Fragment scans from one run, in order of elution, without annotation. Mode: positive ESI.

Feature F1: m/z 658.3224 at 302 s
**++++ (> 50 %)** 102.050	155.124	217.133	227.099	244.130	245.135	273.063	312.136	322.988	326.172	351.959	418.452	488.177	549.129	579.459	592.554	600.786	615.897

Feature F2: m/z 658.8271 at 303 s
**++++ (> 50 %)** 178.889	215.155	218.131	230.141	441.243	500.820	516.087	519.942	524.914	540.327	553.471	564.150	600.784	601.815	615.972	622.057	640.987	648.025

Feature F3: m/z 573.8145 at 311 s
**++++ (> 50 %)** 474.742	475.245
**+++ (15–50 %)** 296.200	475.752	573.813
**++ (4–15 %)** 171.149	172.152	199.145	236.938	291.151	344.192	377.675	397.955	441.214	464.266	473.683	486.955	552.815

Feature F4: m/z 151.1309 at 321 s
**++++ (> 50 %)** 135.104
**+++ (15–50 %)** 134.097	136.108	151.130
**++ (4–15 %)** 91.058	119.015	120.080
**+ (≤ 4 %)** 105.056	106.061	110.002	110.016	121.108	122.059	128.027	131.950	132.002	134.013	148.191

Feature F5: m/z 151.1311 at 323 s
**++++ (> 50 %)** 134.096	135.104
**+++ (15–50 %)** 136.108	151.129
**++ (4–15 %)** 93.067	98.985	107.073	109.050	110.009	110.058	120.080	132.081	140.007	148.112
**+ (≤ 4 %)** 109.075	115.049	132.000	134.119

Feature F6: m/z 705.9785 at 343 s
**++++ (> 50 %)** 644.009
**+++ (15–50 %)** 492.959	583.289	645.010	688.264
**++ (4–15 %)** 208.962	234.951	332.119	365.076	374.987	411.229	417.931	426.840	457.251	565.138	584.024	693.904	705.981

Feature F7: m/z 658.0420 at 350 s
**++++ (> 50 %)** 245.113	247.944	332.126	475.274	532.088	549.596	566.270	582.362	583.316	584.934	606.177	622.010	624.015	651.383	656.263
**+++ (15–50 %)** 474.745	519.901	607.432

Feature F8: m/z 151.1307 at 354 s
**++++ (> 50 %)** 135.104
**+++ (15–50 %)** 134.096	136.108	151.130
**++ (4–15 %)** 120.080	122.097
**+ (≤ 4 %)** 91.052	98.965	105.051	105.069	107.087	123.013	128.023	132.000	134.946	136.918	137.088	137.114

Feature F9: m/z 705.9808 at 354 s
**++++ (> 50 %)** 644.012
**+++ (15–50 %)** 645.008	705.988
**++ (4–15 %)** 126.086	252.152	354.881	425.217	468.275	514.795	517.304	546.991	564.519	583.625	612.366	624.313	629.415	635.516	688.839

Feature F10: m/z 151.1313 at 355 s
**++++ (> 50 %)** 135.104
**+++ (15–50 %)** 134.096	151.131
**++ (4–15 %)** 107.074	120.079	132.087	136.106
**+ (≤ 4 %)** 91.058	92.052	106.065	108.080	110.010	118.068	119.069	121.086	122.097	132.000	146.994

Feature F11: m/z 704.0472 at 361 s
**++++ (> 50 %)** 644.012
**+++ (15–50 %)** 645.019
**++ (4–15 %)** 285.135	365.130	387.112	393.809	418.025	441.369	486.938	563.541	565.872	567.540	572.167	582.011	586.943	610.147	644.620	685.969

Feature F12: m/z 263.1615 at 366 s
**++++ (> 50 %)** 263.161
**++ (4–15 %)** 116.970	130.905	131.001	139.071	153.961	174.990	176.973	179.985	183.114	197.915	220.977	232.969	246.071	248.176	252.070	261.101	261.140

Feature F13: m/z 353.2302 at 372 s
**++++ (> 50 %)** 353.230
**+++ (15–50 %)** 141.992	224.909	234.013	247.932	254.941	262.099
**++ (4–15 %)** 169.018	196.044	213.082	275.941	282.914	285.067	287.927	303.193	309.981	311.016	313.981

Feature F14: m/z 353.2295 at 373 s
**++++ (> 50 %)** 353.229
**+++ (15–50 %)** 320.995
**++ (4–15 %)** 101.951	124.041	157.908	195.952	204.908	206.933	217.010	235.095	240.123	259.986	261.024	296.764	318.995	324.091	333.204	351.135

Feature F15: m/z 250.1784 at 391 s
**++++ (> 50 %)** 250.177
**++ (4–15 %)** 123.079	125.105	130.996	134.941	147.115	154.943	169.917	170.010	180.980	184.950	195.117	198.094	198.961	206.035	211.062	223.984	226.137

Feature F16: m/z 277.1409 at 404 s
**++++ (> 50 %)** 277.141
**+++ (15–50 %)** 101.005	176.936	194.933	201.047	202.927	251.120
**++ (4–15 %)** 101.949	156.882	176.039	217.060	221.096	230.958	231.108	233.073	242.916	243.943	254.950

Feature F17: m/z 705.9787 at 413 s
**++++ (> 50 %)** 644.009
**++ (4–15 %)** 247.769	400.891	457.128	458.491	496.918	504.918	506.945	521.213	545.949	562.893	595.440	611.849	621.943	622.013	645.016	646.036	646.359

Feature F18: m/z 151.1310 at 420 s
**++++ (> 50 %)** 135.104
**+++ (15–50 %)** 134.096	151.129
**++ (4–15 %)** 120.080	136.108
**+ (≤ 4 %)** 93.069	95.072	105.019	106.063	107.074	110.010	115.943	119.069	121.085	122.096	132.080	133.080	149.115

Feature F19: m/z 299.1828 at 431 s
**++++ (> 50 %)** 299.180
**+++ (15–50 %)** 257.248
**++ (4–15 %)** 95.084	96.082	182.111	201.933	212.931	221.220	231.989	236.161	239.234	243.105	247.093	250.930	271.087	275.251	292.928	297.217

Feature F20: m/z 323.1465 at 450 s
**++++ (> 50 %)** 323.146
**++ (4–15 %)** 128.947	139.006	149.902	154.998	184.945	185.929	188.942	195.949	225.945	246.918	259.076	265.120	265.950	267.270	285.284	289.182	299.083

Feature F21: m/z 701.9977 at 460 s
**++++ (> 50 %)** 644.008
**++ (4–15 %)** 278.217	309.162	372.187	403.153	429.137	547.015	556.556	562.053	602.566	607.721	628.602	643.807	645.024	645.500	658.954	671.859	677.069

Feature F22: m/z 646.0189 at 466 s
**++++ (> 50 %)** 644.010
**++ (4–15 %)** 646.013
**+ (≤ 4 %)** 281.076	301.079	308.081	321.145	342.901	379.945	401.473	439.853	456.515	525.525	560.455	581.833	584.746	592.365	597.477	624.039

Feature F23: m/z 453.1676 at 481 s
**++++ (> 50 %)** 453.165
**++ (4–15 %)** 129.004	135.004	179.910	185.004	202.038	234.930	296.185	304.077	323.246	326.190	336.825	344.210	359.249	367.018	389.886	430.094	450.818

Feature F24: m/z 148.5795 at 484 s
**++++ (> 50 %)** 135.103
**+++ (15–50 %)** 120.080	134.096
**++ (4–15 %)** 106.006	122.096	124.017	132.004	136.107
**+ (≤ 4 %)** 110.012	117.062	119.080	121.089	124.046	128.963	130.003	133.928	135.919	136.925

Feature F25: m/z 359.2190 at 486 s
**++++ (> 50 %)** 359.219
**+++ (15–50 %)** 204.897	291.909	307.055
**++ (4–15 %)** 143.085	144.893	155.918	193.995	292.971	296.946	303.151	322.895	323.049	330.945	333.255	354.975	357.181	357.251

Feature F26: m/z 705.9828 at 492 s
**++++ (> 50 %)** 644.009
**+++ (15–50 %)** 527.918	586.895	645.015	705.986
**++ (4–15 %)** 265.967	302.923	313.943	324.786	403.905	441.432	475.990	507.066	535.969	563.541	568.883	638.993	700.052

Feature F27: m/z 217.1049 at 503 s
**++++ (> 50 %)** 105.033	160.989	179.000	197.011
**+++ (15–50 %)** 161.989	165.994	195.048	199.012	215.023	217.102
**++ (4–15 %)** 128.984	138.073	179.972	180.008	184.004	198.015	199.065	204.055

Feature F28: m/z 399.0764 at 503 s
**++++ (> 50 %)** 399.074
**+++ (15–50 %)** 149.057	178.999	296.967	334.089	337.103	338.138	349.991	367.999	393.959
**++ (4–15 %)** 121.016	168.902	197.013	205.016	212.954	266.948	331.954	374.121

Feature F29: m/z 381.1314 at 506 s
**++++ (> 50 %)** 381.129
**++ (4–15 %)** 105.032	135.001	182.001	189.912	208.968	212.005	212.084	228.953	262.021	295.200	298.068	313.205	314.945	327.021	327.993	334.022	378.010

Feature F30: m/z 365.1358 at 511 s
**++++ (> 50 %)** 365.139
**+++ (15–50 %)** 280.993	307.163
**++ (4–15 %)** 135.004	198.913	231.865	233.964	246.040	255.211	280.149	301.093	316.951	321.905	323.115	327.237	341.142	349.038	363.232

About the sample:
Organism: Streptococcus vestibularis
MS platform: maXis
Run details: material: biofilm extract
Study: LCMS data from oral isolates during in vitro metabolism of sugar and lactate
